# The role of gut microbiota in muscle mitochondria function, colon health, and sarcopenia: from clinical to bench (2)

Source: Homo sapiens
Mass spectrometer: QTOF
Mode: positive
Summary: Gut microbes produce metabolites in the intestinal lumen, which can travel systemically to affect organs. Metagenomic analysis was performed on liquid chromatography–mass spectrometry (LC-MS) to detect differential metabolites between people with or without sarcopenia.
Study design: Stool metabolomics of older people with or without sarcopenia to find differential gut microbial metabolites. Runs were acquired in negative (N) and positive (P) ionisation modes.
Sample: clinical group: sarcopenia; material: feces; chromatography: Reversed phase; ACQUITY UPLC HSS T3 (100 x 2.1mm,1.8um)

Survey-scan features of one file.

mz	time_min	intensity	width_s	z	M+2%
182.116	0.99	9.7e2	4	-	-
319.259	0.99	7.2e2	2	-	-
83.050	0.99	5.4e2	4	-	-
154.097	0.99	4.3e2	3	-	-
98.470	0.99	3.9e2	6	-	-
65.994	1.00	8.1e2	11	-	-
144.048	1.00	5.3e2	2	-	-
162.112	1.00	4.5e2	4	-	-
91.481	1.00	2.9e2	10	-	-
209.964	1.01	1.1e3	10	-	-
120.081	1.01	6.1e2	4	-	-
150.951	1.01	5.8e2	10	-	-
249.979	1.01	4.0e2	8	-	-
223.022	1.01	3.2e2	6	-	-
144.988	1.01	1.1e3	8	-	-
150.091	1.01	1.0e3	3	-	-
270.976	1.01	6.5e2	8	-	-
114.128	1.01	5.2e2	3	-	-
148.972	1.01	2.8e2	2	-	-
106.981	1.01	2.6e2	3	-	-
69.070	1.02	6.9e2	4	-	-
117.055	1.02	5.7e2	3	-	-
137.071	1.03	7.3e2	3	-	-
111.092	1.03	4.5e2	3	-	-
223.107	1.04	1.2e3	2	-	-
190.180	1.04	6.4e2	2	-	-
175.144	1.04	4.2e2	3	-	-
290.134	1.04	4.0e2	3	-	-
167.118	1.05	6.7e2	4	-	-
206.118	1.06	6.4e2	6	-	-
491.246	1.07	7.2e2	7	-	-
154.108	1.09	5.6e2	2	-	-
205.117	1.09	3.2e2	2	-	-
204.102	1.10	9.3e2	6	-	-
125.107	1.10	6.6e2	5	-	-
100.076	1.11	1.1e3	5	-	-
185.129	1.11	7.7e2	5	-	-
242.000	1.11	5.8e2	2	-	-
260.197	1.11	5.4e2	10	-	-
151.123	1.11	5.1e2	15	-	-
198.149	1.11	3.6e2	3	-	-
175.108	1.11	9.3e2	3	-	-
102.055	1.11	7.2e2	4	-	-
439.120	1.11	7.2e2	3	-	-
80.050	1.12	1.2e3	3	-	-
154.087	1.12	1.2e3	9	-	-
112.051	1.12	1.1e3	4	-	-
272.121	1.12	1.0e3	6	-	-
158.118	1.12	9.2e2	4	-	-
299.160	1.12	9.1e2	3	-	-
254.139	1.12	8.4e2	3	-	-
225.125	1.12	7.8e2	5	-	-
110.035	1.12	7.1e2	3	-	-
164.073	1.12	6.9e2	2	-	-
246.182	1.12	6.8e2	2	-	-
92.050	1.12	5.2e2	9	-	-
94.041	1.12	4.9e2	17	-	-
198.113	1.12	4.8e2	3	-	-
207.113	1.12	4.7e2	5	-	-
91.055	1.12	4.2e2	2	-	-
258.143	1.12	4.2e2	3	-	-
351.105	1.12	3.6e2	2	-	-
129.103	1.12	3.3e2	4	-	-
175.001	1.13	1.3e3	2	-	-
269.151	1.13	1.2e3	3	-	-
215.139	1.13	1.2e3	8	-	-
128.107	1.13	1.1e3	3	-	-
152.071	1.13	1.1e3	3	-	-
290.135	1.13	1.1e3	3	-	-
199.108	1.13	1.1e3	3	-	-
423.146	1.13	1.0e3	3	-	-
273.144	1.13	9.4e2	3	-	-
123.044	1.13	9.0e2	3	-	-
238.108	1.13	8.6e2	3	-	-
268.140	1.13	8.2e2	2	-	-
254.102	1.13	7.8e2	5	-	-
169.098	1.13	7.7e2	4	-	-
243.135	1.13	7.7e2	4	-	-
274.141	1.13	7.1e2	4	-	-
187.108	1.13	7.1e2	3	-	-
126.067	1.13	6.7e2	4	-	-
231.144	1.13	6.6e2	2	-	-
212.092	1.13	6.2e2	6	-	-
95.061	1.13	6.1e2	9	-	-
119.035	1.13	6.1e2	3	-	-
282.122	1.13	6.1e2	2	-	-
335.131	1.13	5.9e2	3	-	-
171.113	1.13	5.8e2	11	-	-
228.124	1.13	5.7e2	4	-	-
251.139	1.13	5.6e2	4	-	-
194.081	1.13	5.4e2	4	-	-
78.035	1.13	5.4e2	3	-	-
197.129	1.13	5.4e2	7	-	-
109.076	1.13	5.1e2	4	-	-
289.140	1.13	5.0e2	2	-	-
217.118	1.13	4.8e2	2	-	-
112.087	1.13	4.8e2	2	-	-
114.067	1.13	4.7e2	4	-	-
248.149	1.13	4.4e2	2	-	-
260.159	1.13	4.2e2	5	-	-
242.103	1.13	4.2e2	5	-	-
108.045	1.13	3.9e2	3	-	-
144.048	1.13	3.8e2	2	-	-
264.130	1.13	3.8e2	3	-	-
202.144	1.13	3.5e2	9	-	-
258.181	1.14	1.3e3	4	-	-
122.072	1.14	1.2e3	3	-	-
274.069	1.14	1.2e3	3	-	-
261.094	1.14	8.3e2	4	-	-
283.129	1.14	6.0e2	9	-	-
144.066	1.14	5.8e2	2	-	-
201.124	1.14	5.4e2	4	-	-
288.199	1.14	5.1e2	4	-	-
119.050	1.14	4.8e2	3	-	-
329.171	1.14	4.7e2	4	-	-
255.136	1.14	4.7e2	7	-	-
250.112	1.14	4.2e2	2	-	-
200.128	1.14	4.0e2	3	-	-
212.053	1.14	4.0e2	2	-	-
285.145	1.14	4.0e2	2	-	-
241.121	1.14	3.8e2	5	-	-
304.150	1.14	3.8e2	3	-	-
315.156	1.14	3.7e2	7	-	-
276.153	1.14	3.5e2	8	-	-
263.112	1.14	2.4e2	2	-	-
84.045	1.15	1.0e3	7	-	-
148.061	1.15	7.6e2	6	-	-
130.050	1.15	7.3e2	4	-	-
218.084	1.15	6.8e2	2	-	-
113.034	1.15	6.2e2	3	-	-
203.090	1.15	5.5e2	3	-	-
295.129	1.15	3.2e2	6	-	-
215.102	1.16	1.2e3	3	-	-
237.087	1.16	7.2e2	4	-	-
172.134	1.16	6.5e2	5	-	-
170.091	1.16	6.2e2	5	-	-
172.108	1.16	5.4e2	6	-	-
177.993	1.16	4.2e2	22	-	-
179.082	1.16	3.8e2	3	-	-
251.008	1.16	3.6e2	2	-	-
247.129	1.16	1.3e3	5	-	-
199.144	1.16	3.8e2	6	-	-
337.146	1.16	2.9e2	2	-	-
229.118	1.17	1.1e3	7	-	-
237.124	1.17	7.5e2	10	-	-
77.039	1.17	6.5e2	4	-	-
261.144	1.17	6.0e2	9	-	-
143.019	1.17	4.4e2	2	-	-
163.076	1.17	4.3e2	5	-	-
239.139	1.18	1.2e3	9	-	-
246.134	1.18	7.3e2	6	-	-
162.112	1.18	6.7e2	4	-	-
268.025	1.18	4.5e2	2	-	-
167.056	1.18	4.1e2	2	-	-
102.091	1.18	3.9e2	3	-	-
181.133	1.18	3.3e2	6	-	-
144.102	1.19	1.2e3	8	-	-
305.055	1.19	9.6e2	4	-	-
184.096	1.19	6.9e2	3	-	-
221.093	1.19	4.9e2	6	-	-
248.062	1.19	4.4e2	5	-	-
103.123	1.19	4.2e2	3	-	-
233.149	1.20	7.7e2	7	-	-
301.145	1.20	7.1e2	5	-	-
308.084	1.20	5.2e2	5	-	-
214.092	1.20	4.7e2	2	-	-
246.042	1.20	3.3e2	2	-	-
111.044	1.20	2.8e2	7	-	-
176.065	1.21	5.8e2	3	-	-
292.103	1.21	5.5e2	2	-	-
226.154	1.21	4.2e2	4	-	-
186.077	1.21	3.5e2	2	-	-
198.159	1.21	3.0e2	6	-	-
278.151	1.21	2.9e2	3	-	-
253.119	1.21	5.7e2	18	-	-
244.129	1.22	1.1e3	5	-	-
140.071	1.22	7.2e2	6	-	-
216.159	1.22	6.8e2	8	-	-
287.160	1.22	5.1e2	7	-	-
261.181	1.22	4.4e2	3	-	-
198.075	1.22	4.0e2	6	-	-
171.981	1.22	2.7e2	4	-	-
213.124	1.23	9.2e2	12	-	-
133.032	1.23	5.0e2	3	-	-
134.097	1.23	4.6e2	9	-	-
206.082	1.23	4.1e2	6	-	-
87.044	1.23	3.8e2	8	-	-
259.129	1.23	3.5e2	5	-	-
235.991	1.24	1.2e3	3	-	-
192.103	1.24	7.4e2	5	-	-
221.027	1.24	5.1e2	3	-	-
202.032	1.24	5.0e2	5	-	-
166.134	1.24	4.0e2	15	-	-
257.977	1.24	3.1e2	5	-	-
157.133	1.24	2.9e2	3	-	-
190.144	1.25	1.2e3	18	-	-
234.135	1.25	9.2e2	10	-	-
174.149	1.25	9.0e2	4	-	-
264.144	1.25	7.9e2	7	-	-
252.123	1.25	5.6e2	17	-	-
211.109	1.25	5.0e2	16	-	-
113.994	1.25	4.7e2	2	-	-
238.082	1.25	4.7e2	3	-	-
283.057	1.25	4.6e2	2	-	-
167.023	1.25	3.6e2	3	-	-
318.165	1.25	3.4e2	10	-	-
219.049	1.25	3.3e2	2	-	-
314.004	1.25	3.1e2	2	-	-
156.980	1.26	1.2e3	4	-	-
346.196	1.26	6.5e2	4	-	-
231.966	1.26	4.3e2	2	-	-
285.145	1.26	4.2e2	18	-	-
206.120	1.26	8.2e2	5	-	-
282.135	1.26	6.7e2	7	-	-
242.112	1.26	6.4e2	6	-	-
247.057	1.26	4.6e2	9	-	-
241.120	1.26	4.5e2	14	-	-
171.150	1.26	3.0e2	3	-	-
269.113	1.27	7.1e2	5	-	-
189.159	1.27	6.7e2	5	-	-
257.150	1.27	6.4e2	13	-	-
163.122	1.27	4.0e2	8	-	-
102.091	1.27	3.3e2	4	-	-
159.031	1.27	2.8e2	6	-	-
307.044	1.28	1.1e3	4	-	-
210.134	1.28	1.0e3	11	-	-
108.045	1.28	4.1e2	5	-	-
174.091	1.28	3.6e2	3	-	-
202.107	1.28	2.9e2	5	-	-
115.038	1.28	2.9e2	3	-	-
85.029	1.28	2.8e2	7	-	-
185.997	1.29	1.2e3	4	-	-
291.070	1.29	1.2e3	4	-	-
201.102	1.29	9.2e2	8	-	-
269.088	1.29	8.1e2	3	-	-
204.102	1.29	6.8e2	7	-	-
288.228	1.29	6.6e2	5	-	-
335.131	1.29	6.2e2	4	-	-
267.057	1.29	6.0e2	3	-	-
192.018	1.29	6.0e2	3	-	-
256.127	1.29	5.4e2	5	-	-
204.008	1.29	4.3e2	3	-	-
122.071	1.29	4.0e2	10	-	-
138.092	1.30	1.0e3	8	-	-
151.061	1.30	9.0e2	4	-	-
253.155	1.30	5.1e2	16	-	-
212.097	1.30	5.1e2	5	-	-
98.962	1.30	4.7e2	5	-	-
254.160	1.30	4.5e2	5	-	-
312.145	1.30	4.4e2	9	-	-
243.134	1.30	4.0e2	6	-	-
297.145	1.30	3.8e2	12	-	-
82.015	1.30	3.7e2	3	-	-
87.044	1.30	3.4e2	3	-	-
251.139	1.30	3.4e2	8	-	-
295.136	1.30	3.3e2	4	-	-
97.029	1.30	2.9e2	5	-	-
128.107	1.30	2.7e2	6	-	-
217.118	1.30	2.6e2	3	-	-
173.080	1.31	8.9e2	6	-	-
111.055	1.31	4.5e2	4	-	-
56.966	1.31	3.8e2	8	-	-
313.175	1.31	3.6e2	5	-	-
258.992	1.31	3.4e2	3	-	-
236.093	1.31	3.0e2	14	-	-
152.057	1.31	1.1e3	4	-	-
208.097	1.31	9.3e2	30	-	-
74.061	1.31	5.3e2	3	-	-
284.100	1.31	4.7e2	3	-	-
203.139	1.32	1.2e3	5	-	-
204.123	1.32	5.2e2	9	-	-
167.081	1.32	4.5e2	9	-	-
267.134	1.33	9.2e2	13	-	-
182.117	1.33	8.6e2	7	-	-
270.134	1.33	6.8e2	10	-	-
125.071	1.33	5.6e2	5	-	-
235.107	1.33	3.9e2	11	-	-
273.145	1.33	2.5e2	2	-	-
198.087	1.34	1.0e3	7	-	-
166.123	1.34	4.0e2	5	-	-
142.954	1.34	3.5e2	6	-	-
208.133	1.35	6.3e2	13	-	-
342.156	1.35	3.7e2	20	-	-
111.984	1.35	3.1e2	8	-	-
179.117	1.35	3.0e2	4	-	-
215.990	1.35	2.9e2	3	-	-
160.097	1.36	9.0e2	4	-	-
212.092	1.36	7.6e2	7	-	-
189.993	1.36	2.3e2	3	-	-
300.151	1.36	4.1e2	12	-	-
168.065	1.36	3.7e2	9	-	-
263.105	1.36	3.4e2	6	-	-
142.123	1.37	9.9e2	7	-	-
227.144	1.37	6.2e2	6	-	-
265.154	1.37	5.5e2	11	-	-
127.050	1.37	4.0e2	6	-	-
200.128	1.39	5.3e2	7	-	-
206.081	1.39	5.3e2	6	-	-
126.067	1.40	6.3e2	5	-	-
114.067	1.40	4.7e2	8	-	-
182.091	1.41	9.6e2	5	-	-
258.145	1.41	7.9e2	11	-	-
194.081	1.41	6.7e2	7	-	-
86.061	1.41	6.1e2	9	-	-
123.055	1.41	5.8e2	3	-	-
210.077	1.41	5.4e2	6	-	-
217.104	1.41	4.8e2	4	-	-
272.123	1.41	4.3e2	4	-	-
236.128	1.41	4.3e2	12	-	-
251.102	1.41	3.6e2	11	-	-
148.076	1.41	3.3e2	3	-	-
254.105	1.41	3.3e2	6	-	-
141.066	1.41	2.6e2	4	-	-
153.066	1.41	8.5e2	5	-	-
266.140	1.41	4.2e2	10	-	-
78.035	1.41	3.3e2	7	-	-
200.092	1.41	3.2e2	5	-	-
254.141	1.41	2.5e2	5	-	-
267.097	1.42	8.6e2	6	-	-
240.123	1.42	8.2e2	31	-	-
221.092	1.42	2.7e2	7	-	-
239.103	1.43	7.6e2	13	-	-
126.022	1.43	5.9e2	45	-	-
275.075	1.43	5.2e2	5	-	-
83.050	1.43	4.9e2	10	-	-
291.049	1.43	4.3e2	3	-	-
185.129	1.44	1.2e3	5	-	-
352.140	1.44	1.1e3	11	-	-
225.122	1.44	9.3e2	5	-	-
150.055	1.44	6.7e2	8	-	-
204.085	1.44	4.8e2	7	-	-
256.122	1.44	4.6e2	8	-	-
126.092	1.44	4.4e2	4	-	-
375.212	1.44	3.8e2	4	-	-
160.109	1.44	3.6e2	3	-	-
227.140	1.45	5.4e2	7	-	-
259.201	1.46	5.5e2	5	-	-
94.040	1.46	3.4e2	5	-	-
122.071	1.46	3.0e2	7	-	-
130.050	1.46	5.0e2	10	-	-
226.069	1.46	4.0e2	5	-	-
213.133	1.47	8.7e2	7	-	-
186.034	1.47	3.4e2	5	-	-
182.129	1.48	1.1e3	5	-	-
173.079	1.48	4.3e2	3	-	-
311.072	1.48	3.7e2	4	-	-
168.101	1.48	2.9e2	3	-	-
166.087	1.49	1.2e3	7	-	-
228.124	1.49	5.8e2	7	-	-
216.159	1.49	4.4e2	8	-	-
268.103	1.49	3.8e2	3	-	-
137.071	1.50	6.7e2	5	-	-
218.117	1.50	3.6e2	7	-	-
242.112	1.50	3.0e2	5	-	-
145.133	1.51	3.7e2	12	-	-
169.097	1.51	4.7e2	7	-	-
94.041	1.51	4.0e2	47	-	-
283.135	1.51	2.7e2	3	-	-
87.925	1.52	3.4e2	18	-	-
95.061	1.52	3.0e2	7	-	-
53.020	1.53	6.3e2	62	-	-
174.149	1.53	5.9e2	8	-	-
248.093	1.53	4.6e2	8	-	-
230.149	1.53	3.8e2	5	-	-
283.983	1.53	3.7e2	2	-	-
126.999	1.53	3.2e2	5	-	-
183.064	1.53	3.0e2	3	-	-
239.025	1.54	2.5e2	3	-	-
181.097	1.55	8.2e2	15	-	-
131.930	1.55	6.9e2	74	-	-
205.969	1.55	6.8e2	5	-	-
287.972	1.55	4.9e2	4	-	-
97.065	1.55	4.0e2	3	-	-
271.130	1.55	2.8e2	3	-	-
203.084	1.55	2.5e2	4	-	-
259.049	1.55	5.5e2	4	-	-
246.995	1.55	5.0e2	4	-	-
257.123	1.55	4.4e2	7	-	-
342.155	1.55	3.7e2	6	-	-
269.149	1.55	3.4e2	8	-	-
96.962	1.55	3.0e2	7	-	-
321.148	1.55	2.7e2	3	-	-
142.976	1.56	1.0e3	164	-	-
212.102	1.56	9.7e2	8	-	-
244.129	1.56	7.3e2	9	-	-
282.134	1.56	4.9e2	10	-	-
273.144	1.56	3.6e2	6	-	-
189.992	1.56	3.1e2	17	-	-
153.041	1.57	7.5e2	5	-	-
98.962	1.57	6.1e2	11	-	-
243.145	1.58	6.9e2	6	-	-
158.081	1.58	6.7e2	14	-	-
136.930	1.58	5.4e2	9	-	-
184.061	1.58	5.1e2	10	-	-
192.066	1.58	4.3e2	4	-	-
230.102	1.58	3.3e2	3	-	-
144.102	1.58	2.5e2	7	-	-
219.134	1.59	1.1e3	7	-	-
200.092	1.59	6.2e2	10	-	-
193.098	1.59	3.6e2	7	-	-
